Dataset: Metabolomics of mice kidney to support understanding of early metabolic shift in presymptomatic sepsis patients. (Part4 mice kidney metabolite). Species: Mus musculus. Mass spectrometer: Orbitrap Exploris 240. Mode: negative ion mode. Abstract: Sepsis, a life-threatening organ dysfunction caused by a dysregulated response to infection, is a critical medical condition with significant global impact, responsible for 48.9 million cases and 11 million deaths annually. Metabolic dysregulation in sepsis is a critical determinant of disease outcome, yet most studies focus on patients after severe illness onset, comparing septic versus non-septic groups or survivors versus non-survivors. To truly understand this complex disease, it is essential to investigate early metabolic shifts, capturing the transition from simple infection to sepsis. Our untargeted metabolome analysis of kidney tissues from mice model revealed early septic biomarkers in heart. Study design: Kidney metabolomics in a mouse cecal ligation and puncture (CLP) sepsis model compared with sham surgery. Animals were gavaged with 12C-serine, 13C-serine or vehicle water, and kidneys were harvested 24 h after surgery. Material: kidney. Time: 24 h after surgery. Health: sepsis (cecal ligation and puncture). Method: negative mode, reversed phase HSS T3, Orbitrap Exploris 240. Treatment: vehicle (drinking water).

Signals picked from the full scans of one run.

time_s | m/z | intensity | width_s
366 | 387.189 | 2.2e5 | 3
366 | 527.331 | 2.2e5 | 3
366 | 366.167 | 1.9e5 | 4
366 | 316.188 | 1.6e5 | 3
366 | 520.245 | 1.3e5 | 2
366 | 487.253 | 1.2e5 | 3
366 | 405.251 | 9.7e4 | 3
366 | 820.401 | 8.2e4 | 3
367 | 364.049 | 4.0e5 | 3
367 | 558.236 | 2.8e5 | 3
367 | 343.149 | 1.9e5 | 6
367 | 548.208 | 1.7e5 | 2
367 | 354.021 | 1.3e5 | 3
367 | 319.052 | 1.3e5 | 3
367 | 366.046 | 1.2e5 | 3
367 | 355.028 | 1.1e5 | 2
367 | 628.848 | 1.1e5 | 3
367 | 417.236 | 8.6e4 | 3
367 | 486.257 | 8.3e4 | 3
367 | 707.841 | 8.0e4 | 3
367 | 328.073 | 7.4e4 | 4
367 | 674.343 | 4.4e5 | 3
367 | 460.223 | 1.9e5 | 3
367 | 599.315 | 1.7e5 | 3
367 | 329.081 | 1.7e5 | 6
367 | 434.155 | 1.4e5 | 3
367 | 550.325 | 1.3e5 | 2
367 | 443.227 | 1.1e5 | 3
367 | 489.293 | 9.4e4 | 3
367 | 304.134 | 8.8e4 | 5
367 | 204.030 | 7.6e4 | 3
368 | 320.162 | 4.6e5 | 3
368 | 406.050 | 3.9e5 | 3
368 | 375.121 | 3.7e5 | 3
368 | 329.183 | 3.4e5 | 3
368 | 852.940 | 2.8e5 | 3
368 | 394.198 | 2.7e5 | 3
368 | 614.352 | 2.2e5 | 3
368 | 524.270 | 1.8e5 | 5
368 | 429.236 | 1.5e5 | 3
368 | 482.719 | 1.4e5 | 3
368 | 156.067 | 1.2e5 | 3
368 | 550.292 | 1.2e5 | 2
368 | 463.260 | 1.1e5 | 3
368 | 315.117 | 8.6e4 | 5
368 | 356.139 | 7.4e4 | 5
369 | 408.178 | 3.6e5 | 3
369 | 875.420 | 3.2e5 | 3
369 | 358.198 | 2.7e5 | 3
369 | 405.181 | 2.4e5 | 3
369 | 390.170 | 2.0e5 | 3
369 | 841.916 | 1.9e5 | 3
369 | 472.279 | 1.9e5 | 2
369 | 556.347 | 1.8e5 | 3
369 | 316.151 | 1.6e5 | 5
369 | 504.283 | 1.4e5 | 3
369 | 277.086 | 1.3e5 | 3
369 | 389.204 | 1.2e5 | 3
369 | 425.181 | 1.1e5 | 3
369 | 188.093 | 9.2e4 | 4
369 | 548.310 | 7.8e4 | 5
369 | 350.172 | 5.0e5 | 3
369 | 580.335 | 4.4e5 | 3
369 | 286.177 | 3.8e5 | 3
369 | 414.186 | 3.6e5 | 3
369 | 260.104 | 3.6e5 | 3
369 | 364.188 | 2.8e5 | 3
369 | 464.165 | 2.8e5 | 3
369 | 349.013 | 2.7e5 | 3
369 | 245.114 | 2.6e5 | 3
369 | 348.005 | 2.4e5 | 3
369 | 774.354 | 2.3e5 | 3
369 | 485.225 | 2.2e5 | 3
369 | 386.149 | 2.2e5 | 3
369 | 630.384 | 2.1e5 | 3
369 | 431.288 | 2.1e5 | 5
369 | 555.283 | 1.9e5 | 3
369 | 336.170 | 1.6e5 | 3
369 | 271.070 | 1.5e5 | 3
369 | 398.187 | 1.4e5 | 3
369 | 336.157 | 1.3e5 | 4
369 | 532.163 | 1.3e5 | 3
369 | 433.257 | 1.1e5 | 3
369 | 396.177 | 1.1e5 | 7
369 | 375.188 | 9.2e4 | 5
369 | 457.303 | 9.0e4 | 5
369 | 489.182 | 8.9e4 | 3
369 | 417.199 | 8.7e4 | 3
369 | 443.177 | 8.4e4 | 9
369 | 265.133 | 8.1e4 | 3
370 | 318.167 | 5.3e5 | 3
370 | 523.314 | 5.3e5 | 2
370 | 372.214 | 5.2e5 | 3
370 | 518.320 | 4.6e5 | 3
370 | 552.782 | 4.3e5 | 3
370 | 366.215 | 4.3e5 | 3
370 | 642.322 | 3.6e5 | 3
370 | 394.162 | 2.7e5 | 3
370 | 385.257 | 2.2e5 | 3
370 | 371.230 | 2.1e5 | 5
370 | 387.225 | 1.8e5 | 7
370 | 407.144 | 1.7e5 | 3
370 | 145.051 | 1.5e5 | 6
370 | 297.143 | 1.4e5 | 5
370 | 370.084 | 1.3e5 | 5
370 | 458.262 | 1.1e5 | 3
370 | 416.215 | 1.1e5 | 2
370 | 407.207 | 1.1e5 | 3
370 | 230.153 | 1.0e5 | 3
370 | 514.252 | 1.0e5 | 3
370 | 572.271 | 1.0e5 | 3
370 | 302.136 | 8.6e4 | 5
370 | 499.326 | 8.3e4 | 3
370 | 185.166 | 8.2e4 | 5
370 | 451.220 | 8.2e4 | 2
370 | 686.348 | 7.6e4 | 5
370 | 438.073 | 7.6e4 | 3
371 | 402.149 | 3.0e5 | 3
371 | 324.133 | 2.3e5 | 3
371 | 432.159 | 1.5e5 | 2
371 | 859.908 | 1.4e5 | 3
371 | 354.144 | 1.0e5 | 3
371 | 632.305 | 8.3e4 | 3
371 | 326.130 | 8.2e4 | 7
371 | 473.229 | 3.0e5 | 3
371 | 587.230 | 2.8e5 | 3
371 | 465.272 | 2.5e5 | 3
371 | 536.233 | 2.2e5 | 3
371 | 117.056 | 1.7e5 | 3
371 | 441.210 | 1.7e5 | 3
371 | 554.284 | 1.6e5 | 3
371 | 495.282 | 1.6e5 | 3
371 | 142.051 | 1.5e5 | 3
371 | 148.044 | 1.5e5 | 3
371 | 376.155 | 1.4e5 | 3
371 | 173.082 | 7.8e4 | 5
371 | 532.220 | 7.8e4 | 3
372 | 501.236 | 5.4e5 | 3
372 | 379.112 | 5.0e5 | 3
372 | 531.246 | 4.6e5 | 3
372 | 359.193 | 4.6e5 | 3
372 | 380.031 | 4.4e5 | 3
372 | 551.245 | 3.3e5 | 3
372 | 364.036 | 3.1e5 | 3
372 | 466.207 | 2.5e5 | 3
372 | 370.002 | 2.3e5 | 3
372 | 500.234 | 2.3e5 | 3
372 | 471.226 | 2.3e5 | 3
372 | 338.149 | 2.3e5 | 4
372 | 437.252 | 2.3e5 | 3
372 | 354.007 | 2.0e5 | 3
372 | 544.224 | 1.8e5 | 3
372 | 306.146 | 1.6e5 | 2
372 | 335.034 | 1.6e5 | 3
372 | 710.386 | 1.4e5 | 3
372 | 592.233 | 1.2e5 | 3
372 | 690.903 | 1.2e5 | 3
372 | 303.096 | 1.2e5 | 3
372 | 430.231 | 1.1e5 | 3
372 | 325.005 | 9.0e4 | 3
372 | 460.155 | 8.0e4 | 3
372 | 340.146 | 7.7e4 | 3
372 | 359.974 | 7.5e4 | 3
373 | 436.197 | 5.1e5 | 3
373 | 514.213 | 4.8e5 | 3
373 | 259.130 | 4.5e5 | 3
373 | 530.283 | 4.1e5 | 3
373 | 432.235 | 3.4e5 | 3
373 | 517.288 | 2.4e5 | 3
373 | 400.220 | 2.4e5 | 3
373 | 423.202 | 2.3e5 | 4
373 | 463.216 | 1.8e5 | 3
373 | 733.387 | 1.8e5 | 3
373 | 274.986 | 1.8e5 | 3
373 | 319.984 | 1.5e5 | 4
373 | 614.352 | 1.3e5 | 3
373 | 691.817 | 1.1e5 | 3
373 | 887.499 | 1.1e5 | 3
373 | 910.502 | 1.1e5 | 3
373 | 444.211 | 9.3e4 | 3
373 | 389.223 | 9.0e4 | 3
373 | 446.227 | 8.5e4 | 3
373 | 450.220 | 7.9e4 | 3
373 | 433.232 | 7.7e4 | 3
373 | 197.043 | 7.6e4 | 3
373 | 392.183 | 5.1e5 | 3
373 | 470.226 | 3.5e5 | 3
373 | 388.173 | 3.4e5 | 3
373 | 429.161 | 3.1e5 | 3
373 | 445.231 | 2.8e5 | 3
373 | 351.143 | 2.8e5 | 3
373 | 501.218 | 2.5e5 | 3
373 | 712.437 | 2.2e5 | 3
373 | 360.178 | 2.0e5 | 7
373 | 315.168 | 1.9e5 | 4
373 | 457.192 | 1.1e5 | 5
373 | 740.411 | 8.0e4 | 3
374 | 324.133 | 2.4e5 | 3
374 | 574.303 | 2.2e5 | 2
374 | 551.197 | 2.2e5 | 3
